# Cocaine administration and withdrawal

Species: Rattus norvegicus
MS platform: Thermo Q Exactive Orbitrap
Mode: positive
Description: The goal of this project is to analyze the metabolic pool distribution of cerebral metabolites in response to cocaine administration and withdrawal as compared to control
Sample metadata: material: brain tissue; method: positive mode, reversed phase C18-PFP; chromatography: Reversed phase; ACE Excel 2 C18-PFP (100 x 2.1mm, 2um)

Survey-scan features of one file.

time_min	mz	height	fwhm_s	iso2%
1.22	757.4	3.4e4	4	-
1.22	372.0	3.2e4	3	-
1.22	685.1	3.1e4	3	-
1.23	675.3	1.1e5	3	-
1.23	666.5	1.0e5	3	-
1.23	730.4	7.5e4	3	-
1.23	238.1	4.0e4	2	-
1.23	657.1	2.6e4	2	-
1.24	648.8	5.0e4	4	-
1.25	837.8	6.3e4	3	-
1.25	837.1	4.2e4	3	-
1.25	765.5	3.7e4	3	-
1.25	758.3	3.2e4	3	-
1.25	204.1	3.0e4	10	-
1.25	897.6	2.6e4	4	-
1.25	819.4	9.4e4	2	-
1.25	729.9	8.9e4	3	12
1.25	811.0	7.6e4	3	16
1.25	248.2	4.5e4	3	-
1.25	208.1	4.5e4	2	-
1.25	262.2	3.1e4	3	-
1.25	406.1	3.0e4	2	-
1.25	846.6	2.6e4	2	-
1.25	831.2	2.4e4	4	-
1.26	892.0	5.4e4	2	-
1.26	304.2	5.4e4	2	-
1.26	324.1	4.9e4	2	-
1.26	432.4	4.4e4	2	-
1.26	981.3	3.6e4	3	-
1.26	927.5	3.3e4	3	-
1.27	918.3	1.2e5	2	14
1.27	360.3	8.6e4	4	-
1.27	972.9	4.3e4	5	-
1.27	999.7	2.8e4	3	-
1.27	972.0	2.4e4	3	-
1.27	338.3	2.4e4	3	-
1.28	902.2	1.2e5	3	-
1.28	983.4	9.3e4	3	-
1.28	999.1	6.8e4	2	-
1.28	896.1	5.5e4	3	-
